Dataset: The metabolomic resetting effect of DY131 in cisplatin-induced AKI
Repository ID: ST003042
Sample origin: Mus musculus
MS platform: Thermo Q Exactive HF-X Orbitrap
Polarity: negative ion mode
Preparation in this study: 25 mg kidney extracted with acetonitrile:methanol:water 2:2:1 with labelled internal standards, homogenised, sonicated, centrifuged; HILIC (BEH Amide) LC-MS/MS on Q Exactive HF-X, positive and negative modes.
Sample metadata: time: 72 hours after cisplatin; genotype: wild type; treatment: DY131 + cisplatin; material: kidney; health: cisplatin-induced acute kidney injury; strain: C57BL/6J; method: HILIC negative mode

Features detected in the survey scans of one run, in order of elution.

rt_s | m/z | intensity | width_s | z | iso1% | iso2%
56 | 84.008 | 7.3e4 | 14 | - | - | -
56 | 419.256 | 6.0e4 | 4 | - | - | -
56 | 236.949 | 5.0e4 | 5 | - | - | -
56 | 213.149 | 4.1e4 | 9 | - | - | -
57 | 780.520 | 1.2e5 | 4 | - | - | -
57 | 158.008 | 9.3e4 | 9 | - | - | -
57 | 384.257 | 8.5e4 | 5 | - | - | -
57 | 295.059 | 7.0e4 | 5 | - | - | -
57 | 206.154 | 6.0e4 | 9 | - | - | -
58 | 109.051 | 1.7e5 | 19 | - | - | -
58 | 382.242 | 7.1e4 | 3 | - | - | -
59 | 96.959 | 2.0e5 | 7 | - | - | -
59 | 100.003 | 7.2e4 | 6 | - | - | -
59 | 356.226 | 5.4e4 | 5 | - | - | -
60 | 482.120 | 1.9e5 | 8 | - | - | -
60 | 843.594 | 1.8e5 | 22 | - | - | -
60 | 799.545 | 1.8e5 | 5 | - | - | -
60 | 282.251 | 1.2e5 | 8 | - | - | -
60 | 116.034 | 1.0e5 | 19 | - | - | -
60 | 807.516 | 9.4e4 | 6 | - | - | -
60 | 373.295 | 6.3e4 | 11 | - | - | -
61 | 154.036 | 1.8e5 | 5 | - | - | -
61 | 724.523 | 1.6e5 | 6 | - | - | -
61 | 236.105 | 1.4e5 | 5 | - | - | -
61 | 755.487 | 1.2e5 | 7 | - | - | -
61 | 194.012 | 1.1e5 | 9 | - | - | -
61 | 217.002 | 1.1e5 | 23 | - | - | -
61 | 222.080 | 1.0e5 | 5 | - | - | -
61 | 284.267 | 8.5e4 | 8 | - | - | -
61 | 912.576 | 8.4e4 | 8 | 1 | 85 | -
61 | 126.030 | 7.7e4 | 12 | - | - | -
62 | 228.051 | 1.7e5 | 5 | - | - | -
62 | 269.212 | 1.6e5 | 5 | - | - | -
62 | 736.492 | 1.1e5 | 7 | - | - | -
62 | 239.164 | 8.7e4 | 9 | - | - | -
63 | 220.046 | 1.4e5 | 7 | - | - | -
63 | 267.196 | 1.2e5 | 5 | - | - | -
63 | 751.546 | 1.1e5 | 5 | - | - | -
63 | 802.595 | 6.7e4 | 16 | - | - | -
63 | 229.944 | 5.8e4 | 11 | - | - | -
